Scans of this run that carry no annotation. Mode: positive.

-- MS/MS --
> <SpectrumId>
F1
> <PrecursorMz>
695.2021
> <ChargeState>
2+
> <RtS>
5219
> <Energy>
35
    560.1388|100
    677.4471|9
    664.5175|6
    560.8326|4

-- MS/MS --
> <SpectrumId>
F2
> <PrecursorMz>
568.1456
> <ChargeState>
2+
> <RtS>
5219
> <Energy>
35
    433.0076|100
    398.8524|81
    533.7654|68
    330.9395|54
    797.0289|48
    364.8853|42
    796.1741|30
    432.3601|26
    203.0734|25
    270.9899|18
    499.7620|13
    729.0480|11
    453.0205|8
    418.8990|5
    728.1566|4

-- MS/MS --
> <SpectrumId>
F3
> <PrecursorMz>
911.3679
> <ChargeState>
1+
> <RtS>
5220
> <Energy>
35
    271.0969|100
    519.2386|54
    825.3137|10
    433.1871|10
    893.2715|5
    475.1443|3

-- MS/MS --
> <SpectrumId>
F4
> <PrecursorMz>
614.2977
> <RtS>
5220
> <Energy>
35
    478.4226|100
    595.4573|93
    479.2668|86
    596.3627|57
    527.9760|22
    343.0759|16
    545.8732|16
    555.2667|13
    429.8593|13
    539.7646|12
    395.3112|12
    568.1813|11
    532.7829|11
    411.1085|10
    566.3881|10
    203.1721|10
    476.8001|10
    344.1505|9

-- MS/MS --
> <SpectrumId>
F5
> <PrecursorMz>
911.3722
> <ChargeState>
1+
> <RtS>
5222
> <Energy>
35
    271.0828|100
    519.1235|63
    825.3067|10
    433.0961|6
    475.1821|5
    663.5189|4
    313.1913|4
    893.4228|4
    645.4468|3

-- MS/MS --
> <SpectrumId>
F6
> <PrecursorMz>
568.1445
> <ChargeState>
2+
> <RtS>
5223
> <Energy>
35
    433.0403|100
    398.8651|91
    533.7922|71
    330.9849|55
    797.0670|51
    796.1348|36
    365.1237|35
    203.0198|33
    432.3240|26
    364.5045|18
    270.9878|18
    729.0422|14
    499.7468|14
    533.1443|9
    728.0580|6
    549.2836|5
    794.9014|4
    418.8007|4

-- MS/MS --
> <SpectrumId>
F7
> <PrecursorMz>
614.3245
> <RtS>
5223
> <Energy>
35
    478.4730|100
    596.5203|58
    595.4372|43
    479.0962|24
    435.2708|17
    528.1567|17
    411.7474|12
    567.4948|12
    568.4320|12
    342.9540|11
    444.7892|10
    469.9941|10
    584.3755|9
    469.0930|9
    553.5724|8
    499.3421|8
    322.3339|8
    515.7043|7

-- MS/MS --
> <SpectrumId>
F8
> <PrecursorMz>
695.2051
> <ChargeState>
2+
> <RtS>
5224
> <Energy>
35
    560.4952|100
    664.4905|4
    677.4020|3

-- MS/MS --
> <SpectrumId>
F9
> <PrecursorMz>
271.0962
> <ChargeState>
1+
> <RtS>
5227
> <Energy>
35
    203.0281|100

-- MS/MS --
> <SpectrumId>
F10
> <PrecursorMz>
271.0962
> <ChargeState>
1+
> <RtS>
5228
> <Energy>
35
    203.9996|100
    203.0076|46

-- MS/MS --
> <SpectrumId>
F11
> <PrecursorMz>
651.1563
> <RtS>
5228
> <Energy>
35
    271.0467|100
    519.1272|63
    633.4361|6
    565.0908|5
    433.1375|4
    475.2344|4
    632.4732|3

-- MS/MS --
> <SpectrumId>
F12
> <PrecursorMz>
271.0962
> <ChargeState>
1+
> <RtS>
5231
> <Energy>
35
    203.0081|100

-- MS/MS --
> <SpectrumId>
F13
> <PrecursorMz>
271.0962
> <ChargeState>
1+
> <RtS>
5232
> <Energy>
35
    204.0139|100
    203.0996|56

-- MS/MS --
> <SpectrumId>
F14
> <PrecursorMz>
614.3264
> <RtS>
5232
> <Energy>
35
    596.2769|100
    595.2990|93
    478.5155|90
    479.2113|48
    363.3187|38
    568.9692|30
    555.4800|29
    567.5899|28
    570.3969|26
    581.9992|25
    597.5476|20
    378.3071|20
    604.5152|19
    453.2929|18
    429.2073|16
    521.5601|15
    424.4212|14
    322.1837|14

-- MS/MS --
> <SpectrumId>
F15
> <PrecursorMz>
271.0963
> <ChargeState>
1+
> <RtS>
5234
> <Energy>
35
    203.0255|100

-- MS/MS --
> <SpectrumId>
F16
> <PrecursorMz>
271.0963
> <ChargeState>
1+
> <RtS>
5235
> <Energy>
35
    204.0052|100
    203.1169|59

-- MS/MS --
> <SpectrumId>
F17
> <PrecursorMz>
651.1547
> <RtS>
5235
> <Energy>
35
    271.1494|100
    519.1605|49
    433.1934|5
    632.6685|4
    565.1827|4
    633.4913|3
    475.2523|3

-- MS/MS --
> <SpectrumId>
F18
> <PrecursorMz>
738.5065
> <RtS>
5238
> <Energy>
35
    597.5121|100

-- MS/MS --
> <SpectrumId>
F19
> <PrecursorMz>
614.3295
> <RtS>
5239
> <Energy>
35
    595.5775|100
    596.4891|66
    582.1466|30
    539.4681|25
    568.3824|24
    521.4371|23
    564.2330|17
    451.4144|16
    591.0883|15
    553.4879|15
    470.8627|14
    567.5525|14
    523.0729|14
    585.9095|14
    415.1432|13
    311.2910|13
    551.5259|13
    478.4089|13

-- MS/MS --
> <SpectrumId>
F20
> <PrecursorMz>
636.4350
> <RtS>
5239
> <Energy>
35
    600.2415|100
    618.4376|58
    617.4865|29
    233.0787|15
    490.3399|14
    432.3497|13
    397.3092|12
    221.1817|11
    547.5235|11
    225.0634|11
    419.4734|11
    285.1561|10
    582.4946|10
    576.5519|8
    508.5245|8
    299.2673|8
    475.3423|7
    494.2514|7

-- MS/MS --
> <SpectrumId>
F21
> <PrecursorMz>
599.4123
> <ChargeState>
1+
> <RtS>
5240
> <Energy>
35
    507.4026|100
    581.3797|83
    221.2238|40
    391.2369|15
    281.2823|12
    563.5629|9
    463.0986|9
    387.4713|9
    339.1413|8
    247.2700|7
    539.2327|7
    373.4277|7
    211.1475|7
    567.1870|7
    463.8150|7
    453.4600|6
    553.4907|6
    335.2616|6

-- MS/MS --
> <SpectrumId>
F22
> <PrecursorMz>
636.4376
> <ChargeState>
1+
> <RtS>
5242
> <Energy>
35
    600.3171|100
    618.4037|77
    617.4885|50
    582.5815|32
    233.1984|22
    490.3676|22
    538.3525|17
    475.3239|17
    225.1577|16
    287.2531|15
    285.2330|15
    221.0489|14
    247.2078|14
    447.3400|13
    421.3214|13
    564.6138|13
    297.1535|12
    549.2505|12

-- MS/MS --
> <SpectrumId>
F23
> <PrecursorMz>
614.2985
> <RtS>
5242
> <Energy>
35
    595.5430|100
    596.5300|73
    478.8781|39
    568.4373|31
    567.3731|21
    597.3959|21
    527.4709|17
    540.0214|16
    554.4180|15
    509.8541|15
    553.5623|13
    333.2155|13
    246.9568|13
    518.8497|12
    424.9515|11
    414.8472|11
    435.2473|11
    539.0099|10

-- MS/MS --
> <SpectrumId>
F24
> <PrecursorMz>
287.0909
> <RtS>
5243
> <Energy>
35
    203.0079|100
    202.0054|8
    200.9821|6
    215.0825|4
    268.2012|3

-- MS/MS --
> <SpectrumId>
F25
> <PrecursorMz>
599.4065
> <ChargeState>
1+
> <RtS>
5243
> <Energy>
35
    507.4395|100
    581.3242|94
    221.1462|43
    427.2843|15
    563.5222|13
    299.2720|13
    525.2748|13
    539.1507|12
    377.2422|12
    463.6962|10
    391.2987|9
    233.0884|8
    265.0457|8
    582.6226|8
    553.4014|7
    365.4085|7
    415.4838|7
    373.3806|7

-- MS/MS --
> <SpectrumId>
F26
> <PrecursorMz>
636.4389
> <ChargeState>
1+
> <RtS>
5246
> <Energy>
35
    600.3325|100
    618.5056|57
    617.7410|56
    582.5458|26
    508.4081|17
    564.6238|16
    490.5623|15
    287.2562|13
    317.3163|13
    225.1034|13
    233.1362|12
    450.1840|11
    538.5707|11
    591.4860|11
    494.4028|11
    601.1909|10
    520.4930|10
    237.2862|9

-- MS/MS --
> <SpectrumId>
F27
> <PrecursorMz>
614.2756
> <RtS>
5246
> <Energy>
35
    596.4132|100
    595.3755|86
    569.1918|30
    567.5221|19
    433.6957|15
    387.3565|13
    471.4364|13
    339.4033|13
    452.4137|13
    568.2891|13
    463.7246|13
    556.4044|13
    515.3749|12
    286.2395|11
    477.2672|11
    413.3259|11
    483.1867|10
    335.0289|10

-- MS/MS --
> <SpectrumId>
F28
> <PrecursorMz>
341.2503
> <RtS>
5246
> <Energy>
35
    323.2572|100
    247.2617|10
    173.0651|5
    135.0618|4
    121.0845|4
    299.2515|4
    305.3207|4
    295.2806|3

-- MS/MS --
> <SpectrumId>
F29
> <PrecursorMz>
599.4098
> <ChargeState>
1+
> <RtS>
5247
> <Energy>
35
    507.4031|100
    581.4316|72
    221.1566|26
    539.4520|17
    287.1393|13
    299.2147|13
    377.3468|13
    391.2167|11
    563.5331|10
    489.5889|10
    209.2274|9
    247.2603|9
    427.5013|8
    580.5029|8
    249.0725|7
    540.3951|7
    521.3806|7
    525.4551|6

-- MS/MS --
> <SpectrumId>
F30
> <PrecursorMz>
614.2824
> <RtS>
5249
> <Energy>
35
    595.4010|100
    596.5680|59
    553.2842|23
    569.0292|15
    581.3030|15
    483.5618|15
    525.4209|14
    568.1222|13
    578.3196|13
    378.1898|13
    405.3658|12
    479.3096|12
    554.4362|12
    455.7175|10
    311.2831|10
    475.4899|10
    297.1700|9
    537.3427|9

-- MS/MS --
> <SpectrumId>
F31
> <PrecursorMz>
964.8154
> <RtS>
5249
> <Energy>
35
    928.4280|100
    946.5919|87
    682.4999|68
    921.6231|55
    802.6009|38
    683.7294|38
    929.7205|37
    947.3802|34
    852.1678|31
    765.3671|29
    688.9828|29
    848.7399|28
    853.5120|26
    834.6556|24
    491.5767|23
    920.6019|23
    597.0751|22
    508.6621|20

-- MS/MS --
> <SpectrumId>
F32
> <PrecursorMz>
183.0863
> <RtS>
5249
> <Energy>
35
    164.9604|100
    146.9366|62
    129.0405|11
    141.8994|6
    122.9821|6
    155.0625|4
    68.9855|4

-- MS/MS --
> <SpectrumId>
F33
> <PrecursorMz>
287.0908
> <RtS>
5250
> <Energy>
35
    203.0143|100
    201.0637|5
    215.0439|3

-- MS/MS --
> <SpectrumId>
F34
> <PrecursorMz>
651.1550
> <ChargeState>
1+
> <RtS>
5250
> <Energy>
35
    271.1128|100
    519.1647|64
    272.1855|17
    520.2459|14
    633.4183|6
    565.1077|6
    433.0096|4
    634.3769|4
    475.2192|3

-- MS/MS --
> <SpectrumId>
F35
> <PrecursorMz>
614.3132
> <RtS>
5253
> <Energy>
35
    595.4444|100
    596.4976|80
    552.1102|24
    525.2491|19
    578.6909|17
    311.2943|17
    604.9311|16
    567.3222|16
    335.2234|16
    585.5303|15
    471.7352|15
    553.9199|14
    545.4725|14
    553.1497|12
    365.3107|11
    297.1743|11
    351.3813|10
    356.2623|10

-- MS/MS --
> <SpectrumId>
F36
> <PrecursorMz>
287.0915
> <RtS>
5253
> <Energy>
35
    203.0085|100
    202.0242|8
    200.9696|6

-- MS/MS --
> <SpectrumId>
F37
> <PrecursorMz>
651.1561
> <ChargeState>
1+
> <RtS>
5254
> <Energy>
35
    271.0813|100
    519.1529|60
    520.2760|17
    272.0438|16
    565.2129|7
    633.5905|5
    433.0909|4
    475.1249|4

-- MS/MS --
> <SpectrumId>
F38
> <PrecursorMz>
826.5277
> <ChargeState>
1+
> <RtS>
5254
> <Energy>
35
    794.6242|100
    807.9037|85
    808.7983|41
    411.4202|31
    469.1365|30
    545.6792|19
    530.3885|19
    762.6527|17
    503.1821|15
    621.9070|15
    734.0638|14
    616.3166|13
    271.0945|13
    685.7812|13
    783.4675|12
    717.5397|12
    414.1482|11
    657.5999|11

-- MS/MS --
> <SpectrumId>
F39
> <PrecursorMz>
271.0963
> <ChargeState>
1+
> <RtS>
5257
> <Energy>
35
    203.0012|100

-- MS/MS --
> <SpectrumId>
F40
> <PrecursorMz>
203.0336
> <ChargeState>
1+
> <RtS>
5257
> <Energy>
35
    158.9619|100
    146.9526|40
    174.9980|33
    131.0421|20

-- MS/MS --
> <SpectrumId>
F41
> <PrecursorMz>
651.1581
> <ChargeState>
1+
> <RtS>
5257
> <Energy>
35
    271.0834|100
    519.1611|61
    565.1146|7
    433.1013|6
    632.4814|5
    633.3788|3
    475.1368|3

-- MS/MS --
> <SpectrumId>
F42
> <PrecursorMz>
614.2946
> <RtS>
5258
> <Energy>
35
    596.4066|100
    595.4512|78
    553.4213|29
    527.3291|19
    578.4688|19
    555.4963|18
    515.4201|17
    539.3775|16
    458.3237|16
    525.7591|16
    597.4884|14
    331.2330|12
    554.4435|12
    397.3627|11
    577.5024|11
    570.5375|11
    393.2323|11
    343.0868|10

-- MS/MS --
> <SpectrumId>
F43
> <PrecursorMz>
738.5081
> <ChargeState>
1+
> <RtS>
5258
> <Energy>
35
    598.6030|100
    597.5525|95
    720.9198|12
    721.5660|9
    695.7348|6

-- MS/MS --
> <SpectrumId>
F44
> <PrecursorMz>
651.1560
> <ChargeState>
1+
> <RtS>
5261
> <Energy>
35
    271.0804|100
    519.1432|57
    433.1382|6
    632.4536|4
    565.2513|3

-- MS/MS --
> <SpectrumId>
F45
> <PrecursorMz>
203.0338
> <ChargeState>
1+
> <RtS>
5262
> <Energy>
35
    158.9400|100
    147.0213|43
    174.9661|34
    130.9803|15
    185.0735|4

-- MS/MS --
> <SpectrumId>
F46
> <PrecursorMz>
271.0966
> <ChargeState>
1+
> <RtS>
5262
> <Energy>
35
    203.0102|100

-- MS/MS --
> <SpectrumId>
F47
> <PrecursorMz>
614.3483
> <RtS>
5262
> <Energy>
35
    596.4678|100
    595.4723|94
    553.4123|53
    570.3589|31
    311.3094|24
    581.4804|20
    479.8724|19
    583.3857|18
    419.0976|16
    597.2949|15
    577.7429|14
    545.2873|14
    425.3395|14
    363.1445|13
    554.4313|13
    410.8282|13
    521.5435|13
    336.2946|13

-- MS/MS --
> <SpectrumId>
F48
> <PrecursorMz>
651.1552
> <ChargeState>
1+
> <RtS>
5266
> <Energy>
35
    271.0572|100
    519.1433|66
    565.1484|8
    433.0731|6
    633.4927|4
    632.4274|3

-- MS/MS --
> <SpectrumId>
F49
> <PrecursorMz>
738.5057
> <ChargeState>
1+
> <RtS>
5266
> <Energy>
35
    597.5861|100
    719.9483|5

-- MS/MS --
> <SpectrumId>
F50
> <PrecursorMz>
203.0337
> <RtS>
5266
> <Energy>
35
    158.9405|100
    146.9411|48
    175.0642|39
    131.0418|19
    185.1876|5
    161.1726|3

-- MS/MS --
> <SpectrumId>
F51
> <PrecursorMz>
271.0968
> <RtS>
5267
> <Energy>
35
    202.9692|100

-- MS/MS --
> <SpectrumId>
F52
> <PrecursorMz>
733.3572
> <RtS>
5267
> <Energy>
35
    715.5582|100
    507.2152|76
    491.4338|33
    483.3285|32
    519.5476|30
    641.5690|25
    714.5529|25
    632.2863|19
    533.4589|16
    619.6388|15
    643.5060|15
    696.6406|15
    618.5206|14
    547.2028|13
    672.5345|13
    577.3209|12
    704.6753|12
    454.9956|11

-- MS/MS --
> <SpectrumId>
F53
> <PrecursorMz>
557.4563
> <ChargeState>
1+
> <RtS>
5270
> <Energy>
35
    539.5244|100
    521.5174|97
    415.4285|16
    503.5096|16
    409.3843|13
    423.5034|12
    487.5187|12
    473.5615|10
    459.4063|9
    369.4227|9
    387.3789|8
    501.4589|8
    429.3718|8
    265.2935|8
    465.5693|7
    401.3888|7
    451.5256|6
    405.4047|6

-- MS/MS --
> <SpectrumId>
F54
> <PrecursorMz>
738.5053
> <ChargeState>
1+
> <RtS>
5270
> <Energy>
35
    597.5613|100
    720.4984|4

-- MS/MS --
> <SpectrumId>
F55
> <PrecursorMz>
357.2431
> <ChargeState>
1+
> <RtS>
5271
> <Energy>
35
    339.2740|100
    259.1798|86
    191.0969|78
    257.1886|51
    338.2440|43
    273.0822|32
    241.1289|21
    151.0616|20
    205.1810|20
    175.0586|15
    207.2130|13
    189.1522|12
    149.1351|12
    301.2899|11
    203.1602|10
    161.1451|10
    283.3144|10
    221.1047|10

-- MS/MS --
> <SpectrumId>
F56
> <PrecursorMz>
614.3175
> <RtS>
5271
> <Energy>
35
    595.4796|100
    596.4722|62
    581.5007|23
    597.3110|15
    554.2206|14
    478.1115|13
    539.5350|12
    591.8896|11
    546.5378|11
    317.3888|11
    295.3135|10
    578.2933|10
    555.3713|10
    585.5168|10
    467.3413|9
    567.5635|9
    335.0131|9
    525.5610|8

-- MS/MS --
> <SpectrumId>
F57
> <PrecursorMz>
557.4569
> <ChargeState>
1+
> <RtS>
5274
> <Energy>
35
    539.4218|100
    521.5032|75
    503.4992|13
    487.4993|12
    401.3773|11
    409.3439|10
    387.4371|8
    423.4846|7
    473.5223|6
    451.5076|6
    459.4440|5
    383.3773|5
    279.2339|5
    437.3235|5
    369.4074|4
    445.3825|4
    483.3737|4
    303.2596|4

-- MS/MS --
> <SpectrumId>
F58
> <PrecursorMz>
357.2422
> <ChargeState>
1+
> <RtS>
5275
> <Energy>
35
    339.2669|100
    259.1731|81
    191.1881|61
    257.1857|46
    338.2675|42
    273.0646|33
    258.2489|25
    301.2608|16
    205.2266|16
    151.1297|15
    175.1641|14
    241.2258|14
    177.0858|13
    283.2438|12
    149.0966|12
    187.1163|11
    161.1158|10
    207.0832|10

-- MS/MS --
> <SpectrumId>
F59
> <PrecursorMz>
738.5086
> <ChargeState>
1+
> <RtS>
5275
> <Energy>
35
    597.4949|100
    720.3731|5

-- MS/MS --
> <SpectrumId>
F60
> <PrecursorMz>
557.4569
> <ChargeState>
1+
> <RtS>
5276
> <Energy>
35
    539.5055|100
    521.4941|76
    540.4924|55
    522.5123|45
    415.4353|19
    487.3749|15
    423.6532|9
    339.4078|9
    395.4680|8
    473.4913|8
    451.4464|8
    387.4597|8
    504.4796|8
    429.4824|7
    433.4667|7
    416.4221|7
    369.4310|6
    265.2684|6

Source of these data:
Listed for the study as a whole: Petroselinum crispum, blank sample
Instrument: LTQ-FT (Thermo Fisher Scientific)
Run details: organism: Petroselinum crispum; cultivar: Paramount; treatment: cultivation shelf grown
Dataset: LC-MS analysis of parsley
Repository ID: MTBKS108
